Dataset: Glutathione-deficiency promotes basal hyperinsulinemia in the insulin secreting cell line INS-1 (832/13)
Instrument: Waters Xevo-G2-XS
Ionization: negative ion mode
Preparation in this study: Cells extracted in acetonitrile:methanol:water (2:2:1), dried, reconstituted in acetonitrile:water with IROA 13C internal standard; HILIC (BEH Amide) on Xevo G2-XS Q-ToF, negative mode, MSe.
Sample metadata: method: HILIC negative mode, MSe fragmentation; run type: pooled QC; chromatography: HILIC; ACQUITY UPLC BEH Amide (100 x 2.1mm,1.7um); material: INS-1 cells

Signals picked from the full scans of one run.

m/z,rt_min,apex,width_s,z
335.158,7.23,3.6e4,4,1
467.091,7.23,3.2e4,3,-
621.086,7.23,1.4e4,5,-
380.015,7.23,1.3e4,6,-
433.132,7.23,1.3e4,4,-
603.077,7.23,1.1e4,5,-
338.916,7.23,7.5e3,15,-
484.025,7.23,5.4e3,5,-
410.028,7.23,5.2e3,5,-
454.815,7.23,4.1e3,10,-
469.092,7.23,3.3e3,4,-
135.944,7.23,3.1e3,5,-
365.121,7.25,1.4e4,4,-
331.898,7.25,1.1e4,5,-
420.198,7.25,9.2e3,4,-
403.198,7.25,9.0e3,3,-
587.031,7.25,7.9e3,4,-
282.030,7.25,6.9e3,6,-
588.103,7.25,4.4e3,7,-
338.042,7.25,3.7e3,5,-
339.042,7.25,2.5e3,6,-
514.786,7.25,2.2e3,9,-
325.034,7.27,7.0e4,4,1
565.289,7.27,3.2e4,5,-
384.984,7.27,7.7e3,7,-
225.009,7.27,3.6e3,9,-
514.780,7.27,2.3e3,13,-
1194.593,7.28,2.7e4,5,2
452.035,7.28,9.3e3,5,-
796.057,7.28,7.3e3,4,-
360.103,7.28,7.3e3,3,-
633.052,7.28,6.5e3,5,-
196.894,7.28,6.2e3,13,-
291.965,7.28,5.4e3,10,-
420.009,7.28,4.6e3,10,-
401.938,7.28,2.9e3,5,-
131.083,7.28,2.4e3,12,-
548.112,7.30,5.1e4,7,1
136.963,7.30,1.9e4,22,-
219.976,7.30,9.9e3,5,-
646.085,7.30,8.0e3,8,1
217.988,7.30,6.9e3,5,-
457.157,7.30,6.6e3,10,-
375.011,7.30,6.1e3,7,-
482.018,7.30,5.5e3,5,-
173.093,7.30,4.9e3,7,-
514.036,7.30,4.4e3,3,-
496.026,7.30,3.8e3,5,-
479.012,7.30,3.5e3,6,-
1066.024,7.30,3.4e3,4,-
313.050,7.30,3.3e3,12,1
402.070,7.30,3.0e3,15,-
624.241,7.30,2.7e3,9,-
273.073,7.32,3.4e4,6,-
247.093,7.32,3.0e4,4,-
427.008,7.32,1.4e4,6,-
619.070,7.32,1.2e4,5,-
274.055,7.32,6.7e3,12,1
328.020,7.32,5.2e3,19,-
159.114,7.32,5.2e3,4,-
431.016,7.32,4.9e3,6,-
918.933,7.32,3.6e3,4,-
164.011,7.32,3.3e3,5,-
381.114,7.34,2.3e4,3,-
315.081,7.34,1.6e4,4,-
422.140,7.34,6.9e3,8,-
363.103,7.34,4.1e3,8,-
960.462,7.34,2.4e3,8,-
241.013,7.35,1.6e4,7,-
463.168,7.35,5.2e3,4,-
524.113,7.35,4.2e3,7,-
256.906,7.35,4.2e3,4,-
178.884,7.35,3.5e3,9,-
356.837,7.35,2.9e3,8,-
296.870,7.37,4.2e4,18,-
228.051,7.37,3.7e4,3,-
387.046,7.37,3.4e4,22,-
314.880,7.37,3.1e4,18,1
289.068,7.37,2.8e4,6,-
325.184,7.37,2.4e4,13,1
246.061,7.37,2.2e4,6,-
311.169,7.37,1.8e4,13,1
388.056,7.37,1.8e4,8,-
404.130,7.37,1.6e4,3,-
374.847,7.37,1.5e4,12,1
339.200,7.37,1.0e4,14,1
518.985,7.37,8.3e3,7,-
297.152,7.37,6.8e3,14,1
502.098,7.37,6.1e3,4,-
386.118,7.37,5.6e3,4,-
858.431,7.37,4.5e3,4,-
312.889,7.37,4.3e3,8,-
583.210,7.37,4.3e3,6,-
434.815,7.37,4.3e3,9,-
297.868,7.37,4.1e3,4,-
617.058,7.37,3.5e3,5,-
235.913,7.37,3.5e3,9,-
392.053,7.37,3.5e3,7,-
298.867,7.37,3.5e3,7,-
398.956,7.37,3.4e3,4,-
234.914,7.39,3.2e4,14,-
383.075,7.39,3.2e4,5,1
356.989,7.39,2.1e4,5,-
188.055,7.39,1.4e4,4,-
265.146,7.39,6.4e3,13,-
415.002,7.39,5.9e3,4,-
211.001,7.39,4.6e3,4,-
370.051,7.39,3.2e3,10,-
168.989,7.39,3.1e3,4,-
538.038,7.39,2.3e3,8,-
545.980,7.40,2.4e4,3,-
252.924,7.40,5.8e3,10,-
602.046,7.40,4.8e3,7,-
319.956,7.40,4.8e3,6,-
204.033,7.40,2.8e3,9,-
290.967,7.40,2.8e3,4,-
408.010,7.42,7.1e4,4,-
504.000,7.42,4.0e4,4,1
448.004,7.42,3.5e4,4,1
390.114,7.42,3.4e4,5,1
372.106,7.42,1.9e4,4,1
262.054,7.42,1.8e4,7,-
467.978,7.42,1.0e4,4,-
172.957,7.42,8.7e3,15,-
128.034,7.42,8.5e3,14,-
583.055,7.42,3.9e3,13,-
435.124,7.42,3.4e3,7,-
543.199,7.42,3.2e3,7,-
447.135,7.42,3.0e3,9,-
450.019,7.42,2.2e3,7,-
408.124,7.44,4.2e4,6,1
320.988,7.44,1.5e4,4,-
187.107,7.44,1.5e4,6,-
467.089,7.44,1.3e4,4,-
561.106,7.44,8.9e3,3,-
538.183,7.44,5.4e3,6,-
508.177,7.44,2.8e3,4,-
340.076,7.44,2.5e3,6,-
458.090,7.44,2.5e3,4,-
396.055,7.46,6.9e4,4,-
307.151,7.46,3.0e4,9,-
174.040,7.46,2.4e4,6,-
346.056,7.46,2.1e4,6,-
424.048,7.46,1.8e4,16,1
146.045,7.46,1.4e4,13,-
463.169,7.46,1.2e4,5,1
306.079,7.46,7.2e3,11,-
867.890,7.46,6.6e3,3,2
405.131,7.46,6.3e3,4,-
476.191,7.46,6.2e3,8,-
198.016,7.46,5.0e3,5,-
232.045,7.46,5.0e3,7,-
268.055,7.46,4.6e3,5,-
380.056,7.46,3.7e3,6,-
459.176,7.46,2.9e3,9,-
493.150,7.46,2.8e3,8,-
215.072,7.46,2.7e3,20,-
320.059,7.46,2.7e3,16,-
659.117,7.46,2.4e3,10,-
316.086,7.47,6.9e4,6,-
315.098,7.47,5.5e4,7,-
182.058,7.47,5.2e4,7,1
96.968,7.47,5.2e4,8,-
275.086,7.47,5.1e4,7,-
228.063,7.47,3.6e4,5,-
477.188,7.47,2.7e4,8,-
237.090,7.47,2.6e4,10,-
122.983,7.47,2.1e4,5,-
628.157,7.47,1.7e4,4,-
239.014,7.47,1.6e4,10,-
290.088,7.47,1.5e4,8,-
186.040,7.47,1.4e4,7,-
829.233,7.47,1.2e4,4,-
314.103,7.47,1.2e4,5,-
133.013,7.47,1.1e4,10,-
204.049,7.47,1.1e4,8,-
300.126,7.47,8.6e3,4,-
190.035,7.47,7.7e3,9,-
438.134,7.47,7.6e3,4,-
646.166,7.47,7.2e3,6,-
287.094,7.47,6.6e3,4,-
293.134,7.47,6.3e3,7,-
115.002,7.47,5.7e3,11,-
145.061,7.47,5.4e3,4,-
1110.283,7.47,3.7e3,5,-
927.206,7.47,3.6e3,5,-
1196.368,7.47,3.5e3,4,-
158.081,7.47,3.0e3,4,-
766.127,7.47,2.8e3,8,-
120.011,7.47,2.8e3,4,-
1132.264,7.47,2.5e3,4,-
350.104,7.47,2.4e3,7,-
142.049,7.47,2.3e3,7,-
176.054,7.47,2.3e3,8,-
302.068,7.49,4.4e4,5,1
184.985,7.49,3.5e4,8,-
166.974,7.49,2.9e4,6,-
148.964,7.49,2.2e4,3,-
226.942,7.49,1.3e4,8,-
239.017,7.49,1.2e4,8,-
